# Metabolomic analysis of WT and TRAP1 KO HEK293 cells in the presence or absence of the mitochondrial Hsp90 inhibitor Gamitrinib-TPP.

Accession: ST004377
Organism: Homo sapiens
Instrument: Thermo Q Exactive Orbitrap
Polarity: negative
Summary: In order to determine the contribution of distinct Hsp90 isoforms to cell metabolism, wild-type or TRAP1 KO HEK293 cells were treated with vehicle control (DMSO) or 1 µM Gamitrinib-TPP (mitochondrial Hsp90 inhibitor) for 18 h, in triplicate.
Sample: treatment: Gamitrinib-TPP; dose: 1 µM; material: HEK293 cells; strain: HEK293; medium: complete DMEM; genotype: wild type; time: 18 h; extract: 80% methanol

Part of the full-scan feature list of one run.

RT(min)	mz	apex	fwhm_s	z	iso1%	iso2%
13.13	458.853	1.1e5	38	-	-	-
13.13	96.945	8.3e4	18	-	-	-
13.13	127.077	3.7e4	291	-	-	-
13.15	103.004	1.4e5	34	-	-	-
13.15	142.015	5.3e4	175	-	-	-
13.15	140.994	3.5e4	36	-	-	-
13.15	265.148	2.8e4	16	-	-	-
13.17	352.890	2.3e5	49	-	-	-
13.17	387.010	1.6e5	17	-	-	-
13.17	135.045	1.3e5	13	-	-	-
13.17	474.813	1.2e5	29	-	-	-
13.17	630.824	1.2e5	36	-	-	-
13.17	172.025	6.9e4	21	-	-	-
13.17	365.120	6.2e4	13	-	-	-
13.17	654.769	4.1e4	29	-	-	-
13.17	155.035	2.8e4	12	-	-	-
13.20	284.948	1.9e5	16	-	-	-
13.20	463.097	3.2e4	9	-	-	-
13.20	484.987	2.8e4	10	-	-	-
13.20	302.958	2.7e4	12	-	-	-
13.22	532.842	1.8e5	36	-	-	-
13.24	264.109	4.5e4	13	-	-	-
13.24	548.815	3.7e4	31	-	-	-
13.24	155.010	3.1e4	40	-	-	-
13.24	264.973	3.1e4	14	-	-	-
13.26	480.982	8.5e4	14	-	-	-
13.26	425.081	4.4e4	14	-	-	-
13.26	602.032	2.9e4	9	-	-	-
13.26	128.072	2.7e4	48	-	-	-
13.28	96.960	1.9e5	5	-	-	-
13.28	133.009	1.5e5	8	-	-	-
13.28	241.060	1.2e5	42	-	-	-
13.28	140.047	2.9e4	36	-	-	-
13.30	504.053	1.5e5	14	-	-	-
13.30	454.839	1.2e5	32	-	-	-
13.30	133.007	6.1e4	21	-	-	-
13.30	554.826	5.0e4	27	-	-	-
13.30	624.017	3.7e4	12	-	-	-
13.30	173.009	3.6e4	27	-	-	-
13.30	546.009	3.6e4	8	-	-	-
13.32	188.057	1.8e5	14	-	-	-
13.32	133.018	1.6e5	18	-	-	-
13.32	133.055	8.1e4	16	-	-	-
13.32	526.035	4.5e4	13	-	-	-
13.32	91.029	3.8e4	124	-	-	-
13.32	280.983	3.6e4	17	-	-	-
13.32	428.058	3.6e4	14	-	-	-
13.32	652.806	3.2e4	26	-	-	-
13.32	360.876	2.9e4	12	-	-	-
13.32	155.021	2.7e4	34	-	-	-
13.35	184.002	1.9e5	18	-	-	-
13.35	238.977	8.9e4	16	-	-	-
13.35	241.012	6.8e4	16	-	-	-
13.35	352.914	6.1e4	16	-	-	-
13.35	132.975	5.6e4	12	-	-	-
13.35	466.043	5.3e4	13	-	-	-
13.35	281.979	5.1e4	16	-	-	-
13.35	412.870	4.9e4	38	-	-	-
13.35	124.052	4.5e4	89	-	-	-
13.35	82.030	3.4e4	12	-	-	-
13.35	182.046	2.8e4	50	-	-	-
13.37	434.864	2.3e5	39	-	-	-
13.37	450.838	3.9e4	61	-	-	-
13.37	190.015	3.5e4	12	-	-	-
13.37	478.097	3.5e4	10	-	-	-
13.37	134.025	3.2e4	17	-	-	-
13.37	155.035	3.0e4	10	-	-	-
13.39	266.968	1.9e5	18	-	-	-
13.39	308.969	1.5e5	17	-	-	-
13.39	239.035	1.1e5	17	-	-	-
13.39	254.936	6.8e4	18	-	-	-
13.39	194.997	6.3e4	27	-	-	-
13.39	338.989	5.8e4	18	-	-	-
13.39	167.001	5.6e4	25	-	-	-
13.39	275.022	5.4e4	8	-	-	-
13.39	294.083	5.3e4	16	-	-	-
13.39	498.846	3.7e4	31	-	-	-
13.41	272.948	3.0e5	18	-	-	-
13.41	351.105	1.4e5	16	-	-	-
13.41	476.821	6.0e4	39	-	-	-
13.41	252.973	5.0e4	12	-	-	-
13.41	457.158	3.8e4	12	-	-	-
13.43	133.020	2.2e5	17	-	-	-
13.43	71.014	1.5e5	21	-	-	-
13.43	356.862	1.0e5	77	-	-	-
13.43	303.012	1.0e5	12	-	-	-
13.43	132.973	7.6e4	19	-	-	-
13.45	316.954	3.3e5	18	-	-	-
13.45	574.800	5.0e4	26	-	-	-
13.45	378.887	4.9e4	49	-	-	-
13.48	319.044	1.6e5	22	-	-	-
13.48	235.992	1.1e5	18	-	-	-
13.48	417.021	5.4e4	20	-	-	-
13.48	270.039	3.0e4	13	-	-	-
13.50	236.988	3.4e5	17	-	-	-
13.50	326.935	1.1e5	16	-	-	-
13.50	394.932	1.1e5	14	-	-	-
13.50	315.958	7.8e4	20	-	-	-
13.50	384.957	4.1e4	12	-	-	-
13.50	233.155	3.2e4	366	-	-	-
13.50	386.901	2.9e4	12	-	-	-
13.52	210.008	2.3e5	17	-	-	-
13.52	314.966	2.1e5	17	-	-	-
13.52	246.968	1.5e5	16	-	-	-
13.52	535.038	7.3e4	16	-	-	-
13.52	313.969	5.9e4	12	-	-	-
13.52	392.943	5.8e4	17	-	-	-
13.52	166.975	5.7e4	14	-	-	-
13.52	362.051	2.9e4	8	-	-	-
13.54	182.997	1.1e5	35	-	-	-
13.54	685.016	5.8e4	16	-	-	-
13.54	324.946	5.8e4	14	-	-	-
13.54	412.858	5.4e4	23	-	-	-
13.56	287.995	9.2e4	18	-	-	-
13.56	587.033	6.3e4	14	-	-	-
13.56	723.926	6.2e4	20	-	-	-
13.56	248.973	3.1e4	39	-	-	-
13.58	357.000	2.4e5	17	-	-	-
13.58	294.484	1.3e5	18	-	-	-
13.58	147.020	8.9e4	345	-	-	-
13.58	454.813	8.2e4	27	-	-	-
13.58	316.026	3.9e4	13	-	-	-
13.58	118.041	3.3e4	55	-	-	-
13.58	97.029	3.3e4	49	-	-	-
13.58	163.025	3.3e4	57	-	-	-
13.58	312.823	3.0e4	38	-	-	-
13.61	252.491	1.6e5	17	-	-	-
13.61	174.955	6.8e4	44	-	-	-
13.61	536.069	5.1e4	12	-	-	-
13.61	472.823	4.7e4	44	-	-	-
13.61	436.802	4.5e4	27	-	-	-
13.63	255.913	2.2e5	37	-	-	-
13.63	256.910	1.7e5	35	-	-	-
13.63	316.877	1.4e5	30	-	-	-
13.63	314.056	1.0e5	14	-	-	-
13.63	274.873	7.3e4	59	-	-	-
13.63	416.966	6.5e4	14	-	-	-
13.63	609.967	6.0e4	18	-	-	-
13.63	337.000	5.4e4	13	-	-	-
13.63	361.453	4.8e4	17	-	-	-
13.63	626.941	3.6e4	13	-	-	-
13.63	349.054	3.2e4	25	-	-	-
13.65	217.003	3.2e5	41	-	-	-
13.65	312.464	2.4e5	18	2	24	-
13.65	264.474	2.2e5	17	-	-	-
13.65	311.470	1.9e5	16	2	32	-
13.65	625.951	1.5e5	18	-	-	-
13.65	350.901	1.2e5	33	-	-	-
13.65	603.969	1.1e5	17	-	-	-
13.65	256.918	1.0e5	37	-	-	-
13.65	647.923	8.3e4	16	-	-	-
13.65	470.834	7.8e4	26	-	-	-
13.65	358.887	7.7e4	33	-	-	-
13.65	516.974	4.3e4	10	-	-	-
13.65	514.780	3.7e4	18	-	-	-
13.65	301.475	3.2e4	13	-	-	-
13.67	315.880	2.2e5	26	1	20	-
13.67	527.971	1.8e5	20	-	-	-
13.67	410.868	1.6e5	21	-	-	-
13.67	281.464	1.0e5	18	-	-	-
13.67	146.010	5.7e4	20	-	-	-
13.67	357.071	5.2e4	24	-	-	-
13.67	745.909	5.0e4	20	-	-	-
13.67	282.462	4.7e4	16	-	-	-
13.67	286.478	4.7e4	17	-	-	-
13.67	238.982	4.5e4	223	-	-	-
13.67	271.931	3.6e4	17	-	-	-
13.67	145.087	3.6e4	59	-	-	-
13.67	583.969	3.5e4	14	-	-	-
13.67	565.958	3.4e4	13	-	-	-
13.67	313.463	3.4e4	17	-	-	-
13.69	392.858	3.2e5	27	1	16	-
13.69	332.891	2.7e5	30	1	10	-
13.69	296.870	2.2e5	27	-	-	-
13.69	434.814	1.3e5	22	-	-	-
13.69	165.019	1.3e5	25	-	-	-
13.69	325.184	6.3e4	65	-	-	-
13.69	452.824	6.0e4	29	-	-	-
13.69	225.985	6.0e4	14	-	-	-
13.69	500.972	5.6e4	16	-	-	-
13.69	174.993	4.8e4	64	-	-	-
13.69	179.976	3.0e4	7	-	-	-
13.71	272.924	2.1e5	35	-	-	-
13.71	480.972	6.8e4	16	-	-	-
13.71	89.027	4.5e4	23	-	-	-
13.71	339.200	3.8e4	61	-	-	-
13.71	136.949	3.6e4	20	-	-	-
13.71	405.000	3.5e4	14	-	-	-
13.71	549.953	3.4e4	17	-	-	-
13.71	237.902	2.8e4	27	-	-	-
13.74	174.939	4.3e4	23	-	-	-
13.74	297.153	2.9e4	39	-	-	-
13.76	167.997	1.3e5	20	-	-	-
13.76	280.910	8.2e4	44	-	-	-
13.76	174.955	7.8e4	9	-	-	-
13.76	356.899	7.3e4	59	-	-	-
13.76	373.066	2.9e4	7	-	-	-
13.78	352.861	5.3e4	61	-	-	-
13.78	135.031	5.2e4	7	-	-	-
13.78	82.030	3.5e4	31	-	-	-
13.78	199.947	3.2e4	41	-	-	-
13.78	516.814	3.2e4	24	-	-	-
13.78	120.032	2.8e4	24	-	-	-
13.80	137.941	3.4e5	33	-	-	-
13.80	275.089	2.8e5	13	1	12	-
13.80	110.940	3.1e4	26	-	-	-
13.82	332.980	2.5e5	16	-	-	-
13.82	338.887	5.2e4	30	-	-	-
13.82	159.030	2.9e4	18	-	-	-
13.85	336.888	2.6e5	85	-	-	-
13.85	273.013	2.0e5	14	-	-	-
13.85	742.079	9.4e4	14	1	25	-
13.85	456.847	8.7e4	48	-	-	-
13.85	296.959	4.6e4	10	-	-	-
13.87	278.921	8.1e4	62	-	-	-
13.87	162.956	7.8e4	25	-	-	-
13.87	311.169	6.8e4	73	-	-	-
13.87	135.031	4.8e4	7	-	-	-
13.87	351.080	3.7e4	7	-	-	-
13.87	161.036	2.6e4	25	-	-	-
13.89	176.944	2.1e5	63	-	-	-
13.89	176.020	7.0e4	16	-	-	-
13.89	158.010	6.3e4	16	-	-	-
13.89	136.965	6.2e4	34	-	-	-
13.89	139.938	5.0e4	35	-	-	-
13.89	410.957	3.5e4	8	-	-	-
13.89	95.980	3.1e4	9	-	-	-
13.89	236.918	3.0e4	22	-	-	-
13.91	253.924	3.1e5	56	-	-	-
13.91	408.879	2.5e5	44	1	25	12
13.91	390.869	2.2e5	44	1	20	-
13.91	426.890	2.1e5	50	1	25	12
13.91	294.881	1.1e5	48	-	-	-
13.91	236.911	9.7e4	51	-	-	-
13.91	282.957	7.2e4	26	-	-	-
13.91	486.857	6.3e4	34	-	-	-
13.91	504.867	5.3e4	41	-	-	-
13.91	272.020	5.3e4	13	-	-	-
13.91	176.033	4.5e4	12	-	-	-
13.91	184.938	3.9e4	22	-	-	-
13.91	244.001	3.9e4	72	-	-	-
13.91	164.952	3.9e4	14	-	-	-
13.91	478.829	3.9e4	21	-	-	-
13.91	468.846	3.8e4	41	-	-	-
13.91	156.925	3.0e4	14	-	-	-
13.91	205.072	2.9e4	54	-	-	-
13.91	89.027	2.8e4	7	-	-	-
13.93	276.895	1.2e5	76	-	-	-
13.93	238.911	5.3e4	26	-	-	-
13.93	358.870	5.3e4	39	-	-	-
13.93	136.015	4.8e4	98	-	-	-
13.93	154.997	3.1e4	38	-	-	-
13.93	416.865	3.0e4	17	-	-	-
13.96	176.951	9.2e4	59	-	-	-
13.96	396.854	8.2e4	55	-	-	-
13.96	96.973	5.6e4	30	-	-	-
13.96	244.023	5.1e4	7	-	-	-
13.96	100.986	4.3e4	345	-	-	-
13.98	369.977	2.3e5	17	-	-	-
13.98	429.943	7.7e4	13	-	-	-
13.98	254.928	7.0e4	56	-	-	-
13.98	260.910	5.6e4	35	-	-	-
13.98	307.151	4.6e4	29	-	-	-
13.98	361.030	3.3e4	7	-	-	-
14.00	349.978	1.5e5	16	-	-	-
14.00	391.959	4.4e4	14	-	-	-
14.00	194.022	3.1e4	16	-	-	-
14.00	308.058	2.7e4	20	-	-	-
14.02	175.947	3.1e5	61	-	-	-
14.02	254.921	2.1e5	52	-	-	-
14.02	372.858	8.0e4	43	-	-	-
14.02	293.982	6.5e4	14	-	-	-
14.02	427.955	5.1e4	14	-	-	-
14.02	98.044	3.3e4	54	-	-	-
14.04	270.935	1.7e5	55	-	-	-
14.04	235.913	1.5e5	58	-	-	-
14.04	313.891	1.4e5	54	-	-	-
14.04	269.942	1.2e5	62	-	-	-
14.04	158.082	1.2e5	29	-	-	-
14.04	228.052	1.0e5	18	-	-	-
14.04	332.899	9.2e4	45	-	-	-
14.04	202.072	8.5e4	20	-	-	-
14.04	195.992	4.2e4	22	-	-	-
14.04	586.062	3.9e4	13	-	-	-
14.04	119.039	3.0e4	26	-	-	-
14.06	96.960	3.3e5	5	-	-	-
14.06	174.041	1.5e5	5	-	-	-
14.06	174.939	9.5e4	17	-	-	-
14.06	184.976	6.5e4	18	-	-	-
14.06	261.073	5.0e4	13	-	-	-
14.06	96.966	4.7e4	7	-	-	-
14.06	347.919	3.5e4	52	-	-	-
14.06	171.041	3.0e4	226	-	-	-
14.06	166.054	2.9e4	28	-	-	-
14.06	299.002	2.7e4	18	-	-	-
14.06	122.033	2.7e4	21	-	-	-
14.09	173.046	3.4e4	332	-	-	-
14.09	829.096	3.4e4	8	-	-	-
14.09	202.943	3.2e4	48	-	-	-
14.09	145.087	2.9e4	17	-	-	-
14.09	167.046	2.7e4	43	-	-	-
14.11	402.011	1.8e5	17	-	-	-
14.11	190.036	1.2e5	16	-	-	-
14.11	154.026	3.2e4	85	-	-	-
14.11	159.103	2.7e4	17	-	-	-
14.11	218.941	2.7e4	10	-	-	-
14.13	633.133	3.2e5	13	1	27	9
14.13	709.132	1.6e5	13	1	27	-
14.13	655.115	9.1e4	14	1	33	-
14.13	457.993	3.8e4	13	-	-	-
14.15	306.067	1.6e5	14	2	26	-
14.15	317.099	6.7e4	16	-	-	-
14.15	263.962	5.4e4	22	-	-	-
14.15	168.030	3.5e4	312	-	-	-
14.15	491.050	3.1e4	8	-	-	-
14.15	775.080	3.0e4	7	-	-	-
14.17	393.073	3.5e5	16	1	16	-
14.17	135.045	1.4e5	340	-	-	-
14.17	287.963	1.1e5	18	-	-	-
14.17	731.114	9.6e4	16	-	-	-
14.17	753.100	6.6e4	16	-	-	-
14.17	206.031	4.8e4	21	-	-	-
14.17	265.148	3.8e4	77	-	-	-
14.17	677.100	3.7e4	13	-	-	-
14.17	400.907	3.6e4	10	-	-	-
14.17	522.892	3.3e4	9	-	-	-
14.17	131.986	2.9e4	60	-	-	-
14.17	492.070	2.8e4	14	-	-	-
14.17	117.031	2.7e4	18	-	-	-
14.19	282.964	2.5e5	17	-	-	-
14.19	365.941	1.0e5	17	-	-	-
14.19	342.929	8.1e4	26	-	-	-
14.19	402.896	4.9e4	21	-	-	-
14.19	227.941	4.3e4	16	-	-	-
14.19	96.966	4.1e4	7	-	-	-
14.19	261.008	3.9e4	22	-	-	-
14.19	145.026	3.2e4	304	-	-	-
14.19	140.994	2.7e4	20	-	-	-
14.22	324.919	1.5e5	16	-	-	-
14.22	370.979	1.0e5	14	-	-	-
14.22	302.011	8.1e4	16	-	-	-
14.22	184.994	6.6e4	14	-	-	-
14.22	304.920	5.7e4	17	-	-	-
14.22	264.960	5.4e4	22	-	-	-
14.22	184.993	5.1e4	20	-	-	-
14.22	384.886	4.0e4	17	-	-	-
14.22	248.024	3.8e4	62	-	-	-
14.22	264.967	3.3e4	17	-	-	-
14.22	220.887	3.1e4	129	-	-	-
14.22	289.959	3.1e4	8	-	-	-
14.24	418.918	1.6e5	20	-	-	-
14.24	444.914	1.2e5	16	1	19	-
14.24	436.929	9.4e4	16	-	-	-
14.24	154.975	6.8e4	26	-	-	-
14.24	306.908	6.4e4	16	-	-	-
14.24	118.999	5.0e4	22	-	-	-
14.24	496.896	4.2e4	17	-	-	-
14.26	358.952	1.0e5	17	-	-	-
14.26	197.004	8.3e4	14	-	-	-
14.26	326.927	5.5e4	18	-	-	-
14.26	443.918	3.1e4	14	-	-	-
14.26	322.930	3.0e4	17	-	-	-
14.26	232.953	2.9e4	17	-	-	-
14.26	216.958	2.8e4	9	-	-	-
14.26	179.976	2.7e4	21	-	-	-
14.28	206.968	1.3e5	20	-	-	-
14.28	304.945	7.0e4	20	-	-	-
14.28	294.906	5.6e4	73	-	-	-
14.28	149.009	3.1e4	16	-	-	-
14.28	110.940	2.9e4	20	-	-	-
14.30	236.024	3.5e5	16	1	7	-
14.30	219.563	1.5e5	16	2	20	-
14.30	332.021	1.3e5	18	-	-	-
14.30	138.980	6.0e4	27	-	-	-
14.30	538.110	4.6e4	12	-	-	-
14.30	626.131	4.3e4	9	-	-	-
14.30	478.829	3.0e4	10	-	-	-
14.30	149.061	2.8e4	125	-	-	-
14.33	131.046	6.1e4	17	-	-	-
14.33	209.030	3.6e4	20	-	-	-
14.33	203.056	3.0e4	39	-	-	-
14.35	462.030	5.9e4	14	-	-	-
14.35	479.038	3.9e4	14	-	-	-
14.35	96.987	3.3e4	46	-	-	-
14.35	152.002	2.7e4	12	-	-	-
14.37	408.892	3.6e4	35	-	-	-
14.37	97.030	3.1e4	310	-	-	-
14.37	312.823	2.9e4	25	-	-	-
14.39	443.017	3.6e5	14	1	16	16
14.39	423.043	8.1e4	12	-	-	-
14.39	162.956	7.9e4	17	-	-	-
14.39	502.984	4.2e4	10	-	-	-
14.39	139.938	3.2e4	24	-	-	-
14.39	467.006	3.1e4	7	-	-	-
14.41	607.178	2.1e5	10	1	26	-
14.41	325.066	1.2e5	13	-	-	-
14.41	588.078	8.4e4	16	-	-	-
14.41	210.932	7.8e4	38	-	-	-
14.41	539.005	5.4e4	13	-	-	-
14.41	142.026	4.5e4	351	-	-	-
